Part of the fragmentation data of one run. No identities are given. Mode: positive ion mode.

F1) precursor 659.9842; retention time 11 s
> 325.205 (323)
> 327.218 (188)
> 339.183 (367)
> 340.190 (101)
> 341.201 (1000)
> 342.204 (167)
> 343.216 (799)
> 344.214 (173)
> 345.230 (115)
> 353.202 (125)
> 355.181 (861)
> 356.184 (211)
> 357.194 (286)
> 602.022 (158)

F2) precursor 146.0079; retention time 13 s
> 59.041 (58)
> 62.917 (40)
> 70.034 (28)
> 84.053 (43)
> 85.057 (48)
> 87.015 (132)
> 98.072 (36)
> 101.020 (64)
> 110.034 (41)
> 119.966 (29)
> 127.995 (34)
> 128.047 (135)
> 129.055 (86)
> 144.080 (1000)

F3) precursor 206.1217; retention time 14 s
> 74.006 (35)
> 82.984 (155)
> 85.000 (130)
> 87.016 (245)
> 88.023 (215)
> 88.995 (76)
> 89.033 (82)
> 94.039 (39)
> 115.014 (242)
> 119.046 (65)
> 134.022 (36)
> 146.097 (121)
> 147.043 (148)
> 206.122 (1000)

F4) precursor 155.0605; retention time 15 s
> 68.018 (37)
> 95.033 (184)
> 96.036 (12)
> 109.050 (1000)
> 110.058 (601)
> 111.064 (80)
> 137.048 (98)
> 138.051 (14)
> 155.061 (468)

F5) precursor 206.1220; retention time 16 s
> 72.997 (33)
> 82.037 (33)
> 82.984 (158)
> 85.000 (130)
> 87.015 (228)
> 88.023 (209)
> 88.995 (82)
> 89.032 (45)
> 115.014 (363)
> 116.017 (30)
> 119.046 (63)
> 146.095 (132)
> 147.043 (212)
> 206.122 (1000)

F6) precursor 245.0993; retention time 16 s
> 137.048 (308)
> 138.054 (73)
> 150.057 (210)
> 151.065 (84)
> 155.061 (82)
> 168.069 (65)
> 184.066 (246)
> 185.073 (86)
> 186.081 (1000)
> 187.085 (72)
> 199.055 (60)
> 209.076 (104)
> 230.074 (249)
> 245.099 (450)

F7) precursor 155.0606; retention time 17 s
> 68.018 (44)
> 95.033 (216)
> 96.018 (11)
> 96.037 (18)
> 109.050 (1000)
> 110.058 (631)
> 111.063 (67)
> 137.048 (105)
> 138.052 (12)
> 155.060 (468)

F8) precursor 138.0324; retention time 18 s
> 65.008 (64)
> 67.023 (21)
> 78.004 (129)
> 79.012 (58)
> 80.021 (18)
> 92.021 (419)
> 93.029 (173)
> 94.037 (538)
> 95.042 (63)
> 96.017 (68)
> 110.034 (174)
> 125.021 (35)
> 136.018 (24)
> 138.033 (1000)

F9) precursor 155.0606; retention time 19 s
> 68.019 (40)
> 94.022 (13)
> 95.033 (212)
> 96.017 (12)
> 96.038 (14)
> 109.050 (1000)
> 110.058 (604)
> 111.063 (92)
> 137.048 (100)
> 138.050 (11)
> 155.060 (446)

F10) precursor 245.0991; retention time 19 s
> 137.048 (370)
> 150.058 (195)
> 151.065 (118)
> 155.061 (86)
> 163.067 (73)
> 166.054 (73)
> 169.055 (68)
> 184.067 (319)
> 185.073 (96)
> 186.082 (1000)
> 187.084 (69)
> 209.076 (86)
> 230.074 (284)
> 245.099 (465)

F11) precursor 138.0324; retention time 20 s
> 65.007 (58)
> 67.010 (10)
> 78.004 (111)
> 79.012 (94)
> 92.022 (424)
> 93.030 (172)
> 94.038 (580)
> 95.041 (45)
> 96.018 (76)
> 110.034 (116)
> 125.023 (27)
> 126.026 (9)
> 136.018 (44)
> 138.032 (1000)

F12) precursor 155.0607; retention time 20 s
> 68.018 (33)
> 72.907 (14)
> 95.033 (154)
> 96.039 (18)
> 109.050 (1000)
> 110.058 (605)
> 111.064 (76)
> 137.049 (112)
> 138.053 (10)
> 155.060 (480)

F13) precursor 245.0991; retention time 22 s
> 137.049 (287)
> 150.057 (151)
> 155.061 (122)
> 168.068 (71)
> 184.066 (317)
> 185.074 (76)
> 186.082 (1000)
> 187.087 (80)
> 189.085 (79)
> 199.055 (78)
> 209.075 (116)
> 218.113 (100)
> 230.075 (361)
> 245.099 (502)

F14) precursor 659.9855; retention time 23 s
> 160.019 (56)
> 325.198 (43)
> 327.220 (41)
> 339.189 (60)
> 341.203 (104)
> 342.207 (50)
> 343.214 (97)
> 344.215 (52)
> 355.181 (102)
> 356.181 (79)
> 357.190 (50)
> 602.026 (27)
> 657.368 (1000)
> 658.371 (362)

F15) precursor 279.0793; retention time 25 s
> 92.022 (307)
> 95.034 (56)
> 108.018 (552)
> 109.021 (47)
> 122.047 (73)
> 123.054 (38)
> 124.063 (1000)
> 125.064 (51)
> 155.991 (503)
> 186.015 (383)
> 204.027 (568)
> 205.031 (39)
> 213.097 (218)
> 279.079 (148)

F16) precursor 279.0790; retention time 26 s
> 92.022 (357)
> 95.033 (78)
> 107.034 (30)
> 108.019 (619)
> 110.036 (31)
> 122.047 (104)
> 124.063 (1000)
> 125.049 (29)
> 125.066 (62)
> 155.990 (455)
> 186.015 (294)
> 204.027 (445)
> 213.097 (210)
> 279.079 (114)

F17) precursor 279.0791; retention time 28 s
> 65.007 (39)
> 92.021 (366)
> 95.033 (46)
> 108.018 (615)
> 109.023 (34)
> 122.047 (98)
> 124.063 (1000)
> 125.066 (53)
> 155.991 (395)
> 186.015 (328)
> 204.027 (482)
> 205.028 (41)
> 213.097 (172)
> 279.081 (83)

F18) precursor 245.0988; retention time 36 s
> 137.048 (416)
> 138.057 (102)
> 150.059 (184)
> 153.044 (101)
> 155.060 (105)
> 163.066 (106)
> 168.069 (170)
> 183.057 (84)
> 184.068 (130)
> 185.073 (117)
> 186.081 (1000)
> 209.075 (103)
> 230.073 (243)
> 245.098 (478)

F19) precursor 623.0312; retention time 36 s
> 289.933 (64)
> 331.944 (104)
> 351.951 (72)
> 393.964 (190)
> 413.971 (114)
> 415.967 (138)
> 455.983 (181)
> 457.980 (56)
> 475.990 (178)
> 477.986 (347)
> 540.004 (867)
> 541.007 (98)
> 558.015 (269)
> 623.031 (1000)

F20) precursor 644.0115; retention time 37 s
> 325.204 (1000)
> 326.207 (224)
> 327.218 (564)
> 328.227 (67)
> 339.182 (221)
> 340.186 (75)
> 341.199 (423)
> 342.205 (86)
> 343.216 (271)
> 344.220 (72)
> 345.227 (48)
> 602.021 (89)
> 642.367 (24)
> 644.015 (198)

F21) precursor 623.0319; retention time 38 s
> 289.931 (67)
> 331.944 (94)
> 351.952 (67)
> 393.964 (200)
> 413.972 (126)
> 415.967 (119)
> 455.984 (152)
> 457.982 (48)
> 475.989 (183)
> 477.986 (336)
> 540.004 (864)
> 541.006 (98)
> 558.015 (286)
> 623.032 (1000)

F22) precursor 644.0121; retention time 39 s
> 325.204 (1000)
> 326.208 (224)
> 327.220 (554)
> 328.221 (98)
> 329.228 (37)
> 339.184 (270)
> 340.187 (69)
> 341.200 (516)
> 342.206 (80)
> 343.217 (319)
> 344.221 (69)
> 345.230 (36)
> 602.025 (52)
> 644.011 (207)

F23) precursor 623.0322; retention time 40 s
> 289.933 (51)
> 331.945 (87)
> 351.952 (83)
> 393.965 (167)
> 413.971 (127)
> 415.967 (114)
> 455.983 (166)
> 457.979 (42)
> 475.990 (186)
> 477.986 (322)
> 540.004 (850)
> 541.008 (93)
> 558.015 (286)
> 623.031 (1000)

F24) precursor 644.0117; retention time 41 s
> 325.204 (1000)
> 326.209 (236)
> 327.218 (436)
> 328.222 (90)
> 339.185 (307)
> 340.190 (83)
> 341.199 (421)
> 342.203 (108)
> 343.216 (215)
> 344.220 (34)
> 345.232 (18)
> 602.027 (43)
> 622.023 (24)
> 644.011 (111)

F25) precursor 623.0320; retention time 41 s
> 269.925 (45)
> 289.932 (61)
> 331.945 (96)
> 351.950 (65)
> 393.964 (181)
> 413.972 (114)
> 415.967 (112)
> 455.983 (164)
> 475.991 (200)
> 477.985 (322)
> 540.004 (821)
> 541.008 (100)
> 558.016 (279)
> 623.032 (1000)

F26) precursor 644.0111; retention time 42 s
> 325.204 (1000)
> 326.206 (161)
> 327.220 (587)
> 328.223 (121)
> 337.171 (32)
> 339.183 (233)
> 340.189 (63)
> 341.201 (430)
> 342.202 (98)
> 343.215 (253)
> 344.216 (54)
> 345.231 (38)
> 602.019 (63)
> 644.013 (129)

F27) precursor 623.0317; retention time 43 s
> 289.931 (49)
> 331.944 (93)
> 351.950 (63)
> 393.965 (178)
> 413.972 (129)
> 415.967 (114)
> 455.983 (161)
> 457.978 (59)
> 475.990 (199)
> 477.985 (318)
> 540.004 (790)
> 541.006 (87)
> 558.015 (272)
> 623.031 (1000)

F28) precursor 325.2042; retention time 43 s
> 81.041 (67)
> 105.045 (142)
> 107.059 (66)
> 119.061 (141)
> 120.063 (97)
> 123.093 (59)
> 133.078 (127)
> 145.076 (136)
> 149.113 (67)
> 155.047 (74)
> 171.097 (58)
> 218.907 (66)
> 281.937 (65)
> 325.203 (1000)

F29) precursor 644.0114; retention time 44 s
> 325.204 (1000)
> 326.208 (235)
> 327.220 (572)
> 328.226 (102)
> 329.233 (44)
> 339.184 (247)
> 340.185 (32)
> 341.200 (481)
> 342.206 (97)
> 343.215 (257)
> 344.219 (51)
> 345.230 (46)
> 602.026 (63)
> 644.009 (130)

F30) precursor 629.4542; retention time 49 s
> 323.188 (16)
> 325.204 (1000)
> 326.208 (242)
> 327.220 (516)
> 328.224 (140)
> 329.230 (30)
> 343.220 (11)

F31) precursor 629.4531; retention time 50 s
> 104.082 (17)
> 288.906 (10)
> 325.204 (1000)
> 326.207 (299)
> 327.220 (719)
> 328.223 (171)
> 329.228 (18)
> 341.199 (12)
> 345.230 (20)
> 626.351 (14)

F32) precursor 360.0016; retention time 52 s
> 93.042 (548)
> 109.074 (554)
> 119.058 (525)
> 145.079 (533)
> 159.098 (627)
> 169.082 (606)
> 171.099 (744)
> 177.112 (617)
> 183.098 (576)
> 197.115 (821)
> 199.130 (931)
> 299.191 (558)
> 344.249 (1000)
> 358.198 (668)

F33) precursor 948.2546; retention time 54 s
> 226.934 (14)
> 325.204 (681)
> 326.207 (130)
> 327.174 (17)
> 327.219 (1000)
> 328.223 (204)
> 329.234 (41)
> 343.212 (23)
> 345.237 (27)
> 375.212 (15)
> 622.025 (11)
> 644.011 (283)
> 645.021 (37)
> 646.011 (13)

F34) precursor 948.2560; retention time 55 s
> 325.136 (20)
> 325.204 (711)
> 326.209 (252)
> 327.219 (1000)
> 328.223 (247)
> 329.233 (115)
> 340.181 (19)
> 343.216 (31)
> 345.233 (42)
> 369.226 (19)
> 418.840 (15)
> 622.016 (21)
> 644.012 (402)
> 645.012 (83)

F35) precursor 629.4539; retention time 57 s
> 104.078 (10)
> 323.187 (29)
> 325.204 (1000)
> 326.207 (206)
> 327.219 (592)
> 328.224 (101)
> 329.232 (24)
> 345.225 (11)
> 361.221 (10)

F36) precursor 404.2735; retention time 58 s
> 107.062 (26)
> 131.063 (42)
> 145.081 (23)
> 147.094 (37)
> 160.967 (20)
> 161.072 (31)
> 173.113 (19)
> 225.066 (29)
> 228.055 (20)
> 297.929 (20)
> 343.216 (52)
> 344.222 (29)
> 390.213 (138)
> 404.272 (1000)

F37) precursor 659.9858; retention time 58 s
> 325.204 (651)
> 326.209 (200)
> 327.220 (224)
> 339.181 (384)
> 341.200 (1000)
> 342.202 (197)
> 343.214 (847)
> 344.221 (191)
> 355.181 (802)
> 356.182 (176)
> 357.193 (692)
> 359.211 (701)
> 360.217 (184)
> 361.228 (147)

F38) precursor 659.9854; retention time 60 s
> 325.205 (475)
> 327.220 (155)
> 339.185 (351)
> 341.199 (1000)
> 342.205 (202)
> 343.215 (828)
> 344.218 (218)
> 345.230 (122)
> 355.180 (783)
> 356.182 (156)
> 357.193 (469)
> 358.201 (100)
> 359.212 (355)
> 361.227 (95)

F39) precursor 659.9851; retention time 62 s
> 325.206 (432)
> 326.207 (119)
> 327.220 (279)
> 339.185 (521)
> 340.190 (118)
> 341.200 (896)
> 342.201 (267)
> 343.217 (1000)
> 344.218 (142)
> 345.230 (100)
> 355.181 (874)
> 356.185 (259)
> 357.197 (369)
> 359.211 (355)

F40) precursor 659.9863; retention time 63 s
> 325.205 (659)
> 326.208 (122)
> 327.220 (148)
> 339.183 (294)
> 340.188 (127)
> 341.200 (1000)
> 342.204 (225)
> 343.214 (779)
> 344.218 (171)
> 355.181 (889)
> 356.183 (189)
> 357.195 (404)
> 359.214 (521)
> 360.216 (151)

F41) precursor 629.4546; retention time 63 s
> 174.971 (12)
> 323.187 (12)
> 325.204 (1000)
> 326.208 (223)
> 327.220 (700)
> 328.222 (89)
> 329.231 (36)
> 413.171 (10)
> 626.028 (14)
> 626.346 (12)

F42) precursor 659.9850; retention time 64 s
> 325.204 (492)
> 326.207 (138)
> 327.219 (244)
> 339.184 (425)
> 341.199 (909)
> 342.202 (243)
> 343.215 (1000)
> 345.234 (132)
> 353.200 (133)
> 355.178 (778)
> 356.181 (128)
> 357.195 (439)
> 359.210 (801)
> 360.216 (226)

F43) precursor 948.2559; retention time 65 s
> 321.235 (19)
> 325.204 (699)
> 326.206 (177)
> 327.220 (1000)
> 328.223 (254)
> 329.232 (85)
> 341.202 (38)
> 343.215 (48)
> 345.227 (46)
> 359.208 (18)
> 375.207 (21)
> 622.025 (20)
> 644.013 (394)
> 645.013 (39)

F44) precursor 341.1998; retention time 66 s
> 91.031 (72)
> 107.059 (128)
> 121.075 (102)
> 133.080 (98)
> 139.089 (75)
> 147.094 (91)
> 149.106 (72)
> 151.089 (106)
> 157.077 (66)
> 163.130 (84)
> 188.129 (70)
> 231.156 (79)
> 339.184 (338)
> 341.199 (1000)

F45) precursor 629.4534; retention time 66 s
> 323.187 (17)
> 325.204 (1000)
> 326.209 (210)
> 327.220 (542)
> 328.223 (117)
> 329.232 (39)
> 622.028 (14)

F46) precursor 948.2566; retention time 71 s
> 158.942 (12)
> 325.205 (709)
> 326.210 (139)
> 327.220 (1000)
> 328.224 (188)
> 329.237 (52)
> 341.198 (19)
> 343.213 (17)
> 345.232 (22)
> 513.014 (11)
> 622.018 (17)
> 644.012 (318)
> 645.015 (75)
> 756.659 (12)

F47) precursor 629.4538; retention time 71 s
> 323.186 (21)
> 325.204 (1000)
> 326.208 (232)
> 327.220 (599)
> 328.222 (90)
> 329.233 (18)
> 343.218 (11)

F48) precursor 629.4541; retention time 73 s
> 323.193 (26)
> 324.193 (14)
> 325.148 (11)
> 325.204 (1000)
> 326.209 (237)
> 327.220 (603)
> 328.224 (133)
> 329.229 (25)
> 345.236 (22)
> 622.014 (13)
> 626.038 (18)
> 626.352 (12)

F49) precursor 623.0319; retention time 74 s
> 289.932 (56)
> 290.915 (39)
> 331.944 (91)
> 351.952 (63)
> 393.964 (155)
> 413.972 (114)
> 415.967 (104)
> 455.983 (154)
> 475.990 (174)
> 477.986 (323)
> 540.004 (791)
> 541.006 (93)
> 558.015 (256)
> 623.032 (1000)

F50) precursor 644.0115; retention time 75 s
> 325.205 (1000)
> 326.208 (234)
> 327.220 (547)
> 328.222 (131)
> 329.236 (40)
> 339.184 (238)
> 340.187 (63)
> 341.201 (437)
> 342.204 (136)
> 343.216 (246)
> 344.215 (23)
> 345.234 (37)
> 602.017 (51)
> 644.011 (115)

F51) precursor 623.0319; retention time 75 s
> 289.932 (54)
> 331.945 (99)
> 351.953 (66)
> 393.964 (182)
> 413.971 (129)
> 415.967 (121)
> 455.983 (170)
> 457.979 (48)
> 475.990 (193)
> 477.986 (326)
> 540.004 (854)
> 541.006 (95)
> 558.016 (282)
> 623.032 (1000)

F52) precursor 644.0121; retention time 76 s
> 325.204 (1000)
> 326.207 (225)
> 327.220 (505)
> 328.225 (106)
> 329.237 (30)
> 339.183 (241)
> 340.189 (91)
> 341.200 (392)
> 342.203 (85)
> 343.215 (222)
> 344.222 (60)
> 345.233 (46)
> 602.027 (42)
> 644.010 (159)

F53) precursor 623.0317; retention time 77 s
> 289.933 (55)
> 331.944 (105)
> 351.952 (75)
> 393.964 (204)
> 413.971 (113)
> 415.967 (112)
> 455.982 (164)
> 457.978 (51)
> 475.990 (204)
> 477.986 (346)
> 540.004 (889)
> 541.007 (112)
> 558.015 (296)
> 623.032 (1000)

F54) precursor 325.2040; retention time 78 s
> 105.044 (163)
> 107.059 (95)
> 108.067 (69)
> 109.037 (65)
> 131.060 (69)
> 133.080 (107)
> 139.054 (64)
> 142.054 (62)
> 144.067 (61)
> 147.096 (135)
> 158.097 (72)
> 159.095 (113)
> 262.917 (72)
> 325.205 (1000)

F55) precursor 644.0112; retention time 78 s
> 325.205 (1000)
> 326.208 (261)
> 327.220 (496)
> 328.224 (94)
> 329.236 (43)
> 339.182 (223)
> 340.190 (56)
> 341.199 (452)
> 342.207 (74)
> 343.215 (278)
> 344.219 (49)
> 345.230 (33)
> 602.021 (31)
> 644.010 (90)

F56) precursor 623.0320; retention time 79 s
> 289.931 (60)
> 331.944 (92)
> 351.951 (67)
> 393.964 (189)
> 413.971 (113)
> 415.967 (112)
> 455.984 (159)
> 457.979 (57)
> 475.990 (179)
> 477.986 (316)
> 540.005 (834)
> 541.007 (89)
> 558.015 (261)
> 623.032 (1000)

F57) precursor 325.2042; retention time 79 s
> 95.060 (66)
> 98.961 (67)
> 121.076 (135)
> 129.066 (87)
> 133.080 (165)
> 135.092 (69)
> 143.061 (103)
> 148.097 (97)
> 158.096 (104)
> 160.104 (63)
> 173.112 (97)
> 185.110 (69)
> 215.162 (84)
> 325.205 (1000)

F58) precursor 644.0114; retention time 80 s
> 325.205 (1000)
> 326.210 (170)
> 327.220 (575)
> 328.222 (80)
> 329.234 (52)
> 337.174 (35)
> 339.184 (235)
> 340.189 (50)
> 341.200 (381)
> 342.203 (130)
> 343.216 (228)
> 344.220 (38)
> 602.024 (45)
> 644.013 (104)

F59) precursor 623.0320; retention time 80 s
> 289.933 (56)
> 331.945 (101)
> 351.952 (66)
> 393.964 (205)
> 413.970 (100)
> 415.967 (105)
> 455.983 (156)
> 457.979 (57)
> 475.990 (174)
> 477.986 (326)
> 540.004 (795)
> 541.007 (98)
> 558.015 (284)
> 623.032 (1000)

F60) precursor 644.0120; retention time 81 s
> 323.188 (29)
> 325.204 (1000)
> 326.209 (215)
> 327.220 (583)
> 328.225 (115)
> 329.228 (43)
> 339.183 (191)
> 340.187 (85)
> 341.201 (519)
> 342.207 (99)
> 343.217 (259)
> 344.221 (60)
> 602.028 (40)
> 644.010 (108)

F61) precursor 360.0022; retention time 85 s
> 95.060 (553)
> 105.044 (686)
> 107.059 (555)
> 119.061 (413)
> 135.056 (456)
> 145.079 (580)
> 147.097 (452)
> 159.095 (555)
> 183.098 (437)
> 185.114 (870)
> 211.134 (498)
> 344.248 (642)
> 357.195 (1000)
> 358.197 (628)

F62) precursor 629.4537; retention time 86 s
> 224.924 (12)
> 323.187 (12)
> 325.204 (1000)
> 326.207 (203)
> 327.220 (658)
> 328.224 (164)
> 329.233 (40)
> 341.197 (21)
> 345.235 (11)
> 622.019 (12)
> 626.032 (11)

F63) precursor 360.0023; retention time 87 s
> 107.058 (468)
> 119.062 (788)
> 121.077 (634)
> 131.062 (756)
> 133.077 (709)
> 143.065 (596)
> 147.096 (779)
> 159.095 (721)
> 161.079 (526)
> 197.116 (811)
> 255.194 (474)
> 344.247 (861)
> 357.195 (892)
> 358.199 (1000)

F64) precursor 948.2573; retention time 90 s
> 285.207 (11)
> 325.204 (687)
> 326.207 (189)
> 327.220 (1000)
> 328.221 (245)
> 329.234 (67)
> 343.210 (39)
> 345.234 (23)
> 346.238 (16)
> 361.235 (11)
> 644.012 (316)
> 645.011 (67)

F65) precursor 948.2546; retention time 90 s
> 226.938 (15)
> 325.204 (750)
> 326.206 (151)
> 327.220 (1000)
> 327.297 (15)
> 328.223 (184)
> 329.234 (66)
> 341.204 (20)
> 345.232 (19)
> 385.230 (16)
> 576.416 (15)
> 641.810 (20)
> 644.010 (400)
> 645.014 (76)

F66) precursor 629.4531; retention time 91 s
> 315.142 (14)
> 323.187 (24)
> 325.204 (1000)
> 326.209 (246)
> 327.219 (672)
> 328.223 (137)
> 329.231 (32)
> 341.201 (12)
> 345.223 (19)

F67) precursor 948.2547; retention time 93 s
> 323.189 (18)
> 325.204 (875)
> 326.210 (246)
> 327.220 (1000)
> 328.223 (231)
> 329.234 (84)
> 339.188 (26)
> 343.214 (33)
> 345.243 (19)
> 359.219 (14)
> 644.010 (511)
> 645.012 (43)

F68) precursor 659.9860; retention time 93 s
> 325.205 (432)
> 327.219 (142)
> 339.185 (471)
> 341.202 (1000)
> 342.205 (239)
> 343.215 (932)
> 344.220 (259)
> 345.228 (169)
> 355.180 (958)
> 356.183 (377)
> 357.195 (469)
> 358.199 (150)
> 359.210 (738)
> 360.219 (173)

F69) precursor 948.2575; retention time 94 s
> 325.204 (657)
> 326.206 (224)
> 327.219 (1000)
> 328.224 (182)
> 329.232 (81)
> 330.240 (15)
> 339.195 (15)
> 343.215 (18)
> 345.228 (24)
> 357.189 (12)
> 371.186 (13)
> 623.032 (14)
> 644.011 (423)
> 645.015 (54)

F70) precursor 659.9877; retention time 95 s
> 325.203 (441)
> 327.219 (211)
> 339.183 (373)
> 340.189 (110)
> 341.199 (921)
> 342.203 (283)
> 343.216 (1000)
> 344.217 (238)
> 355.179 (641)
> 356.181 (219)
> 357.194 (667)
> 359.212 (976)
> 360.214 (244)
> 361.225 (144)

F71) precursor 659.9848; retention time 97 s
> 325.204 (613)
> 327.222 (172)
> 339.185 (268)
> 341.199 (852)
> 342.204 (332)
> 343.215 (777)
> 344.219 (107)
> 345.230 (160)
> 355.180 (615)
> 356.185 (148)
> 357.197 (434)
> 358.198 (197)
> 359.210 (1000)
> 360.215 (171)

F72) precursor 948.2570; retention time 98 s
> 325.162 (11)
> 325.204 (756)
> 326.209 (171)
> 327.220 (1000)
> 328.223 (167)
> 329.233 (81)
> 330.243 (12)
> 341.199 (15)
> 345.225 (21)
> 532.266 (11)
> 622.028 (21)
> 644.010 (349)
> 645.011 (34)
> 675.781 (13)

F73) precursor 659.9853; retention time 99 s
> 325.203 (478)
> 327.220 (316)
> 339.185 (210)
> 340.186 (122)
> 341.201 (702)
> 342.202 (176)
> 343.216 (719)
> 345.233 (161)
> 355.180 (530)
> 356.182 (164)
> 357.195 (921)
> 358.198 (204)
> 359.212 (1000)
> 360.219 (156)

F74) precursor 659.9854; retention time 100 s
> 325.204 (396)
> 326.210 (112)
> 327.218 (229)
> 339.185 (274)
> 340.189 (97)
> 341.199 (606)
> 342.203 (106)
> 343.214 (605)
> 355.178 (518)
> 356.182 (152)
> 357.195 (703)
> 358.198 (125)
> 359.211 (1000)
> 360.213 (168)

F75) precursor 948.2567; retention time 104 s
> 321.942 (12)
> 325.168 (18)
> 325.205 (785)
> 326.209 (190)
> 327.220 (1000)
> 328.222 (243)
> 329.234 (62)
> 330.238 (17)
> 343.213 (28)
> 345.232 (29)
> 357.198 (12)
> 383.207 (13)
> 644.010 (331)
> 645.008 (57)

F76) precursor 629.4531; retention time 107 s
> 323.187 (32)
> 325.204 (1000)
> 326.206 (255)
> 327.219 (625)
> 328.224 (90)
> 329.233 (33)
> 359.193 (10)
> 391.208 (11)
> 528.403 (10)
> 626.034 (11)

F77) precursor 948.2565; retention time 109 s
> 325.204 (918)
> 326.207 (159)
> 327.220 (1000)
> 328.223 (175)
> 329.231 (77)
> 330.229 (14)
> 343.217 (35)
> 622.038 (21)
> 644.011 (393)
> 645.014 (28)
> 646.011 (13)
> 804.234 (13)

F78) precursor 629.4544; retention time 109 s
> 214.900 (11)
> 323.192 (10)
> 325.147 (16)
> 325.205 (1000)
> 326.208 (202)
> 327.219 (598)
> 328.224 (177)
> 329.237 (37)
> 342.200 (13)
> 626.055 (10)

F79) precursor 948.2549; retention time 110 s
> 226.937 (19)
> 323.191 (13)
> 324.186 (13)
> 325.204 (815)
> 326.207 (115)
> 327.220 (1000)
> 328.223 (254)
> 329.230 (40)
> 343.217 (24)
> 345.237 (33)
> 365.942 (13)
> 643.925 (15)
> 644.011 (420)
> 645.018 (59)

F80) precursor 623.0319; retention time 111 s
> 289.932 (55)
> 331.945 (101)
> 351.952 (70)
> 393.965 (186)
> 413.973 (124)
> 415.966 (104)
> 455.983 (168)
> 457.979 (49)
> 475.990 (177)
> 477.985 (331)
> 540.004 (859)
> 541.007 (89)
> 558.014 (298)
> 623.032 (1000)

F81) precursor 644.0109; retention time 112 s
> 325.204 (1000)
> 326.209 (213)
> 327.220 (512)
> 328.224 (138)
> 329.229 (31)
> 339.185 (245)
> 340.188 (53)
> 341.200 (363)
> 342.204 (103)
> 343.214 (275)
> 344.219 (51)
> 345.231 (40)
> 602.018 (73)
> 644.008 (148)

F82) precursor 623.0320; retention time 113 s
> 289.932 (51)
> 331.944 (104)
> 351.952 (86)
> 393.964 (187)
> 413.971 (106)
> 415.966 (106)
> 455.983 (169)
> 457.979 (56)
> 475.991 (195)
> 477.986 (331)
> 540.005 (824)
> 541.007 (89)
> 558.015 (283)
> 623.032 (1000)

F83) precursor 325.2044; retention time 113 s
> 93.041 (134)
> 107.058 (99)
> 119.060 (89)
> 133.076 (99)
> 135.091 (104)
> 171.101 (79)
> 173.113 (93)
> 185.112 (55)
> 187.130 (56)
> 222.885 (73)
> 248.935 (58)
> 269.212 (70)
> 280.930 (62)
> 325.204 (1000)

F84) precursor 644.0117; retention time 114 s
> 325.204 (1000)
> 326.208 (275)
> 327.219 (585)
> 328.225 (118)
> 329.238 (34)
> 339.183 (283)
> 340.188 (61)
> 341.200 (409)
> 342.199 (86)
> 343.215 (221)
> 344.220 (61)
> 345.233 (33)
> 602.027 (71)
> 644.014 (131)

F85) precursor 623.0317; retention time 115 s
> 289.931 (54)
> 331.944 (103)
> 351.952 (75)
> 393.964 (183)
> 413.971 (128)
> 415.968 (111)
> 455.983 (183)
> 457.978 (51)
> 475.990 (189)
> 477.985 (335)
> 540.005 (869)
> 541.007 (105)
> 558.016 (292)
> 623.031 (1000)

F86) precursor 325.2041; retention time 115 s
> 93.042 (126)
> 95.057 (70)
> 107.059 (119)
> 108.061 (63)
> 119.058 (92)
> 121.079 (78)
> 139.090 (62)
> 146.084 (62)
> 149.112 (59)
> 160.101 (85)
> 200.870 (64)
> 204.873 (70)
> 280.923 (64)
> 325.203 (1000)

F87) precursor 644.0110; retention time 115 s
> 325.204 (1000)
> 326.209 (304)
> 327.219 (553)
> 328.226 (142)
> 329.236 (24)
> 339.184 (224)
> 340.186 (45)
> 341.200 (425)
> 342.204 (112)
> 343.216 (293)
> 344.222 (65)
> 345.231 (33)
> 602.017 (43)
> 644.011 (135)

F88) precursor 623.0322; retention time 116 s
> 289.931 (61)
> 331.944 (97)
> 351.950 (72)
> 393.965 (176)
> 413.970 (134)
> 415.967 (111)
> 455.982 (161)
> 457.979 (55)
> 475.990 (183)
> 477.985 (334)
> 540.004 (838)
> 541.007 (98)
> 558.015 (266)
> 623.032 (1000)

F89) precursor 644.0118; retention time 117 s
> 325.204 (1000)
> 326.208 (255)
> 327.219 (553)
> 328.224 (130)
> 337.168 (36)
> 339.184 (294)
> 340.188 (85)
> 341.200 (506)
> 342.201 (115)
> 343.215 (300)
> 344.216 (49)
> 345.228 (39)
> 602.024 (43)
> 644.005 (165)

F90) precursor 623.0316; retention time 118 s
> 289.932 (60)
> 331.944 (95)
> 351.952 (74)
> 393.964 (181)
> 413.969 (124)
> 415.967 (110)
> 455.983 (166)
> 457.981 (58)
> 475.990 (180)
> 477.985 (343)
> 540.004 (829)
> 541.008 (93)
> 558.016 (300)
> 623.032 (1000)

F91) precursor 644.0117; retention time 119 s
> 325.205 (1000)
> 326.209 (253)
> 327.220 (599)
> 328.220 (80)
> 329.234 (25)
> 339.184 (257)
> 340.188 (35)
> 341.199 (360)
> 342.203 (71)
> 343.216 (270)
> 344.217 (39)
> 345.227 (41)
> 602.024 (69)
> 644.012 (68)

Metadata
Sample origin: Sarcophyton glaucum
Mass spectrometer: maXis
Sample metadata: method: C18 reverse phase, ESI positive, maXis; extract: dichloromethane-methanol (1:1); genotype: clade F; material: soft coral tissue, dried; latitude and longitude as deposited: 7.83 N, 134.52 E
Study: Sarcophyton coral samples from Palau
Tags: coral
